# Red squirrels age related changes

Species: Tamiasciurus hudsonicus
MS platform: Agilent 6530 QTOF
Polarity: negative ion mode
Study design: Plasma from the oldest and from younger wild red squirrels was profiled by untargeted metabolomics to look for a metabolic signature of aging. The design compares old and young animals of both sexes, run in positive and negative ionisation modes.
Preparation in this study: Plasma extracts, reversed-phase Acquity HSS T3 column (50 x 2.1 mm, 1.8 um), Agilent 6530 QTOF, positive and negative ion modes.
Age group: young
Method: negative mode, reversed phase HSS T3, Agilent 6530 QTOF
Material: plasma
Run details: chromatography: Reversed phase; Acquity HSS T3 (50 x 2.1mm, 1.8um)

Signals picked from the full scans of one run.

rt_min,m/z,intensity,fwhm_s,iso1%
24.88,744.555,2.1e3,6,45
24.88,102.938,1.9e3,13,-
24.88,890.524,3.7e3,8,56
24.89,778.549,2.0e3,5,-
24.91,515.290,8.8e3,4,31
24.91,766.651,4.5e3,3,62
24.92,837.647,4.1e3,3,-
24.93,496.287,1.2e4,5,40
24.93,467.287,2.4e3,2,-
24.94,540.313,4.2e3,3,40
24.94,940.550,2.8e3,4,-
24.95,862.545,2.4e3,3,-
24.95,802.561,2.0e3,7,-
24.95,171.945,1.8e3,9,-
24.97,828.572,6.1e3,6,58
24.98,906.585,4.4e3,5,64
24.98,163.897,1.9e3,7,-
24.98,946.579,8.3e3,4,54
24.98,868.564,6.6e3,5,59
24.98,231.931,2.5e3,8,-
24.98,119.910,1.8e3,7,-
24.98,964.538,1.8e3,4,54
24.99,203.972,1.8e3,8,-
24.99,362.945,1.7e3,6,40
25.00,217.952,1.1e4,8,22
25.00,174.954,4.1e3,25,-
25.00,340.203,1.9e3,11,-
25.01,842.593,4.6e3,5,57
25.01,159.949,2.2e3,5,-
25.01,882.592,2.0e3,4,-
25.01,858.532,1.6e3,2,-
25.02,814.597,1.2e4,4,50
25.02,898.579,8.5e3,4,50
25.02,147.927,1.9e3,19,-
25.03,916.539,2.1e3,4,57
25.03,659.489,3.3e3,4,59
25.04,922.578,4.0e3,6,62
25.05,903.599,3.0e3,4,64
25.06,774.545,5.7e3,5,-
25.08,736.529,1.1e4,5,47
25.08,940.537,2.2e3,6,70
25.10,914.475,1.6e3,5,53
25.11,770.563,2.3e3,6,-
25.12,752.638,2.2e3,10,62
25.13,762.543,4.0e3,5,50
25.16,712.529,5.1e3,5,51
25.18,750.545,6.2e3,5,56
25.18,724.528,6.1e3,4,51
25.19,774.545,7.4e3,4,48
25.19,916.539,3.7e3,15,67
25.19,810.529,2.5e3,4,43
25.20,780.556,1.9e3,5,43
25.21,600.513,4.7e3,4,39
25.21,794.567,2.6e3,6,44
25.21,147.927,2.0e3,9,-
25.22,415.226,3.9e3,16,30
25.22,483.274,2.4e3,9,25
25.23,922.579,2.1e3,12,61
25.23,870.578,1.9e3,6,78
25.23,826.591,1.8e3,6,53
25.23,888.558,3.4e3,12,-
25.23,134.865,1.9e3,8,-
25.24,966.564,3.5e3,11,54
25.24,792.555,3.3e3,5,51
25.24,948.592,1.9e3,4,69
25.26,788.579,1.7e3,6,45
25.27,709.504,1.7e3,5,40
25.28,887.576,3.1e3,7,-
25.28,802.583,2.5e3,6,50
25.28,700.524,2.0e3,4,51
25.28,809.567,1.7e3,6,-
25.29,810.563,1.7e3,4,52
25.30,886.577,4.8e3,6,-
25.30,171.945,1.9e3,29,-
25.31,808.563,3.2e3,6,-
25.32,231.931,3.4e3,44,-
25.33,864.611,3.0e3,5,45
25.33,804.579,2.2e3,12,44
25.34,348.949,2.0e3,28,-
25.35,862.594,2.8e3,6,57
25.36,362.946,3.6e3,29,-
25.36,802.568,1.9e3,5,-
25.36,842.541,1.8e3,4,46
25.36,153.868,1.8e3,6,-
25.38,203.972,2.8e3,56,-
25.38,780.568,2.3e3,5,64
25.38,102.935,1.8e3,4,-
25.39,774.544,9.2e3,6,60
25.41,685.504,3.9e3,4,47
25.41,914.567,3.7e3,12,51
25.41,509.289,3.4e3,14,38
25.41,675.478,3.0e3,5,51
25.42,846.580,1.2e4,9,53
25.42,803.626,3.9e3,6,-
25.42,942.554,3.8e3,12,62
25.42,986.561,1.8e3,11,57
25.43,804.619,2.3e3,4,44
25.43,768.556,3.1e3,4,49
25.44,871.598,1.7e3,6,-
25.45,993.584,2.5e3,13,-
